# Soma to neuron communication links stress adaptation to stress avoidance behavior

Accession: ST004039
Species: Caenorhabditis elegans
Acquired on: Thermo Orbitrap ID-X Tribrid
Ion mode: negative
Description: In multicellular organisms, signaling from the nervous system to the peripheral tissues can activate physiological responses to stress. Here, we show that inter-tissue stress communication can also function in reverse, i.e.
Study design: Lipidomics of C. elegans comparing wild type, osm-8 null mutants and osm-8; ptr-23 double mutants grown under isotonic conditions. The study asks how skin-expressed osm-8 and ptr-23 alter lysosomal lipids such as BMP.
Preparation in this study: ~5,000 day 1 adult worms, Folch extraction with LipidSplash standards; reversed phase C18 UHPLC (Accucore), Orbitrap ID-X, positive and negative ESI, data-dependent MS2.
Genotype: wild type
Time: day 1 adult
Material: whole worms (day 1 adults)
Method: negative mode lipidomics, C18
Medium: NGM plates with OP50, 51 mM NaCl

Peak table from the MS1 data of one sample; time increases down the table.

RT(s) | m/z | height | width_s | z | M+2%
1076 | 723.634 | 7.7e4 | 8 | - | -
1076 | 267.124 | 7.2e4 | 24 | - | -
1076 | 274.138 | 5.3e4 | 20 | - | -
1077 | 731.582 | 1.0e5 | 8 | - | -
1077 | 289.166 | 6.0e4 | 21 | - | -
1077 | 965.734 | 5.2e4 | 12 | - | -
1079 | 812.617 | 3.8e5 | 8 | 1 | 12
1079 | 902.684 | 3.1e5 | 9 | 1 | -
1079 | 985.718 | 2.4e5 | 9 | 1 | 24
1079 | 719.583 | 2.4e5 | 11 | 1 | -
1079 | 876.668 | 1.0e5 | 8 | 1 | -
1079 | 310.202 | 9.2e4 | 53 | - | -
1079 | 313.238 | 9.1e4 | 26 | - | -
1079 | 261.098 | 7.3e4 | 23 | - | -
1079 | 255.160 | 6.1e4 | 23 | - | -
1079 | 349.150 | 5.8e4 | 55 | - | -
1079 | 879.672 | 5.7e4 | 6 | - | -
1079 | 316.148 | 5.1e4 | 18 | - | -
1080 | 259.119 | 5.1e5 | 26 | 1 | -
1080 | 858.702 | 4.2e5 | 8 | 1 | -
1080 | 1000.727 | 2.2e5 | 6 | - | -
1080 | 579.572 | 1.8e5 | 6 | - | -
1080 | 774.601 | 1.7e5 | 8 | 1 | -
1080 | 255.087 | 1.2e5 | 158 | - | -
1080 | 327.218 | 7.0e4 | 24 | - | -
1080 | 757.462 | 7.0e4 | 6 | - | -
1080 | 277.129 | 6.4e4 | 20 | - | -
1080 | 463.328 | 6.0e4 | 24 | - | -
1080 | 261.134 | 5.9e4 | 17 | - | -
1080 | 481.229 | 5.6e4 | 84 | - | -
1080 | 470.188 | 5.4e4 | 6 | - | -
1082 | 253.144 | 1.2e5 | 20 | - | -
1082 | 696.596 | 9.6e4 | 8 | - | -
1082 | 921.698 | 8.7e4 | 6 | - | -
1082 | 271.228 | 5.8e4 | 20 | - | -
1082 | 297.207 | 5.2e4 | 20 | - | -
1084 | 743.583 | 3.1e5 | 6 | 1 | 18
1084 | 417.176 | 7.6e4 | 56 | - | -
1084 | 369.264 | 5.9e4 | 21 | - | -
1085 | 935.743 | 3.1e5 | 9 | 1 | 20
1085 | 365.267 | 1.4e5 | 21 | - | -
1085 | 285.207 | 1.3e5 | 29 | - | -
1085 | 405.176 | 1.2e5 | 140 | - | -
1085 | 355.176 | 8.3e4 | 58 | - | -
1085 | 357.228 | 7.7e4 | 24 | - | -
1085 | 443.192 | 7.1e4 | 14 | - | -
1085 | 549.291 | 6.8e4 | 55 | - | -
1085 | 503.249 | 6.1e4 | 24 | - | -
1085 | 387.026 | 5.7e4 | 14 | - | -
1085 | 452.177 | 5.6e4 | 9 | - | -
1085 | 299.006 | 5.6e4 | 26 | - | -
1085 | 401.254 | 5.1e4 | 21 | - | -
1087 | 764.601 | 4.9e5 | 6 | 1 | -
1087 | 707.582 | 4.6e5 | 9 | 1 | -
1087 | 1362.246 | 3.7e5 | 5 | - | -
1087 | 683.593 | 3.5e5 | 6 | - | -
1087 | 796.667 | 2.7e5 | 6 | - | -
1087 | 800.569 | 1.5e5 | 5 | - | -
1087 | 419.192 | 1.2e5 | 207 | - | -
1087 | 801.646 | 1.0e5 | 6 | - | -
1087 | 463.218 | 9.6e4 | 97 | - | -
1087 | 978.751 | 9.6e4 | 14 | - | -
1087 | 505.265 | 8.0e4 | 24 | - | -
1087 | 333.192 | 7.4e4 | 24 | - | -
1087 | 299.259 | 6.9e4 | 202 | - | -
1087 | 397.186 | 6.5e4 | 21 | - | -
1087 | 559.312 | 6.4e4 | 17 | - | -
1087 | 369.192 | 6.2e4 | 23 | - | -
1087 | 501.234 | 5.4e4 | 15 | - | -
1087 | 355.212 | 5.4e4 | 21 | - | -
1088 | 1320.235 | 8.9e4 | 8 | - | -
1088 | 361.223 | 8.5e4 | 24 | - | -
1088 | 952.736 | 7.6e4 | 18 | - | -
1088 | 507.354 | 7.3e4 | 23 | - | -
1088 | 314.010 | 7.1e4 | 14 | - | -
1088 | 317.977 | 5.8e4 | 27 | - | -
1088 | 561.292 | 5.1e4 | 12 | - | -
1090 | 602.552 | 1.9e5 | 8 | - | -
1090 | 405.213 | 1.2e5 | 76 | - | -
1090 | 285.271 | 1.1e5 | 56 | - | -
1090 | 473.283 | 9.3e4 | 24 | - | -
1090 | 329.233 | 8.3e4 | 58 | - | -
1090 | 443.265 | 7.4e4 | 58 | - | -
1090 | 367.285 | 6.1e4 | 24 | - | -
1090 | 299.202 | 5.9e4 | 18 | - | -
1090 | 447.187 | 5.9e4 | 17 | - | -
1090 | 353.269 | 5.8e4 | 50 | - | -
1090 | 471.223 | 5.5e4 | 23 | - | -
1091 | 644.575 | 5.3e5 | 6 | 1 | -
1091 | 730.635 | 5.2e5 | 6 | 1 | -
1091 | 654.604 | 3.7e5 | 6 | 1 | -
1091 | 750.622 | 3.5e5 | 6 | 1 | -
1091 | 882.619 | 3.3e5 | 6 | 1 | -
1091 | 718.611 | 2.4e5 | 6 | - | -
1091 | 754.656 | 1.4e5 | 17 | - | -
1091 | 676.624 | 1.2e5 | 6 | - | -
1091 | 303.108 | 9.6e4 | 24 | - | -
1091 | 363.166 | 7.6e4 | 56 | - | -
1091 | 325.238 | 7.4e4 | 58 | - | -
1091 | 311.259 | 6.8e4 | 46 | - | -
1091 | 337.236 | 6.3e4 | 24 | - | -
1091 | 870.702 | 5.9e4 | 21 | - | -
1091 | 290.969 | 5.9e4 | 17 | - | -
1091 | 257.176 | 5.4e4 | 24 | - | -
1093 | 770.606 | 2.7e5 | 6 | 1 | -
1093 | 779.598 | 1.0e5 | 12 | - | -
1094 | 313.078 | 2.3e5 | 9 | - | -
1094 | 1028.767 | 1.2e5 | 11 | - | -
1096 | 934.880 | 4.4e5 | 9 | 1 | -
1096 | 757.609 | 2.5e5 | 14 | - | -
1096 | 1452.233 | 1.4e5 | 11 | 1 | -
1096 | 374.190 | 7.2e4 | 117 | - | -
1096 | 295.228 | 6.5e4 | 43 | - | -
1096 | 453.234 | 5.9e4 | 65 | - | -
1096 | 469.229 | 5.7e4 | 43 | - | -
1097 | 726.624 | 5.7e5 | 8 | 1 | -
1097 | 620.595 | 5.5e5 | 9 | 1 | -
1097 | 714.653 | 5.0e5 | 6 | - | -
1097 | 917.731 | 4.3e5 | 9 | 1 | 27
1097 | 742.619 | 4.3e5 | 8 | 1 | -
1097 | 1366.264 | 3.9e5 | 5 | - | -
1097 | 1334.245 | 3.7e5 | 6 | 1 | -
1097 | 738.624 | 3.6e5 | 6 | - | -
1097 | 906.848 | 3.6e5 | 11 | 1 | -
1097 | 693.614 | 3.4e5 | 6 | - | -
1097 | 780.582 | 3.3e5 | 8 | - | -
1097 | 811.685 | 3.2e5 | 6 | - | -
1097 | 734.641 | 2.4e5 | 8 | 1 | -
1097 | 866.707 | 2.0e5 | 6 | 1 | -
1097 | 740.640 | 1.9e5 | 8 | - | -
1097 | 790.623 | 1.9e5 | 6 | - | -
1097 | 778.656 | 1.5e5 | 6 | - | -
1097 | 656.575 | 1.4e5 | 8 | - | -
1097 | 875.720 | 1.3e5 | 11 | 1 | -
1097 | 910.734 | 1.3e5 | 6 | - | -
1097 | 427.197 | 1.2e5 | 9 | - | -
1097 | 280.236 | 9.3e4 | 32 | - | -
1097 | 451.218 | 7.6e4 | 94 | - | -
1097 | 493.229 | 7.4e4 | 94 | - | -
1097 | 739.434 | 7.0e4 | 12 | - | -
1097 | 551.271 | 6.5e4 | 23 | - | -
1099 | 710.683 | 4.2e5 | 8 | - | -
1099 | 739.620 | 3.4e5 | 8 | 1 | -
1099 | 768.636 | 2.1e5 | 5 | - | -
1099 | 808.597 | 2.1e5 | 6 | - | -
1099 | 819.568 | 2.0e5 | 6 | - | -
1099 | 724.609 | 1.4e5 | 8 | - | -
1099 | 874.634 | 1.4e5 | 8 | - | -
1099 | 780.635 | 1.3e5 | 8 | - | -
1099 | 399.202 | 9.5e4 | 82 | - | -
1099 | 755.658 | 9.1e4 | 12 | - | -
1099 | 515.286 | 5.3e4 | 82 | - | -
1100 | 758.579 | 8.6e4 | 12 | - | -
1100 | 427.233 | 6.2e4 | 43 | - | -
1102 | 718.611 | 5.4e5 | 6 | 1 | 27
1102 | 824.661 | 4.8e5 | 11 | 1 | -
1102 | 840.691 | 4.7e5 | 5 | 1 | -
1102 | 982.716 | 3.8e5 | 5 | 1 | -
1102 | 804.671 | 3.7e5 | 5 | - | -
1102 | 903.688 | 1.9e5 | 6 | - | -
1103 | 887.721 | 5.2e5 | 8 | 1 | 18
1103 | 361.186 | 1.3e5 | 127 | - | -
1103 | 493.265 | 8.3e4 | 133 | - | -
1103 | 978.716 | 8.1e4 | 8 | 1 | -
1103 | 327.218 | 7.8e4 | 132 | - | -
1103 | 772.622 | 7.6e4 | 6 | - | -
1103 | 385.186 | 7.4e4 | 102 | - | -
1105 | 708.614 | 3.6e5 | 6 | - | -
1105 | 648.593 | 1.1e5 | 5 | - | -
1105 | 634.577 | 8.1e4 | 6 | - | -
1105 | 357.228 | 6.5e4 | 134 | - | -
1105 | 969.722 | 5.6e4 | 6 | - | -
1105 | 501.270 | 5.3e4 | 99 | - | -
1106 | 826.632 | 3.2e5 | 8 | 1 | -
1106 | 651.557 | 1.3e5 | 6 | - | -
1106 | 1014.746 | 9.1e4 | 11 | 1 | -
1106 | 433.244 | 7.4e4 | 108 | - | -
1106 | 931.723 | 7.2e4 | 20 | - | -
1106 | 503.249 | 6.1e4 | 105 | - | -
1108 | 932.740 | 4.9e5 | 11 | 1 | 24
1108 | 788.617 | 1.5e5 | 6 | - | -
1108 | 758.470 | 1.1e5 | 14 | 2 | -
1108 | 872.718 | 1.0e5 | 6 | - | -
1108 | 1016.768 | 9.1e4 | 17 | - | -
1109 | 966.751 | 1.5e5 | 12 | 1 | -
1109 | 992.768 | 1.1e5 | 20 | 1 | -
1109 | 473.283 | 1.1e5 | 24 | - | -
1109 | 361.223 | 7.2e4 | 119 | - | -
1109 | 399.238 | 6.9e4 | 121 | - | -
1111 | 712.646 | 4.7e5 | 6 | 1 | -
1111 | 758.601 | 2.6e5 | 5 | - | -
1111 | 669.567 | 1.3e5 | 6 | - | -
1111 | 371.171 | 1.1e5 | 123 | - | -
1111 | 401.181 | 9.7e4 | 108 | - | -
1111 | 403.233 | 8.3e4 | 125 | - | -
1111 | 269.103 | 8.1e4 | 125 | - | -
1111 | 263.950 | 6.1e4 | 15 | - | -
1111 | 355.139 | 5.2e4 | 17 | - | -
1112 | 949.757 | 1.8e5 | 8 | 1 | -
1112 | 299.114 | 1.8e5 | 24 | - | -
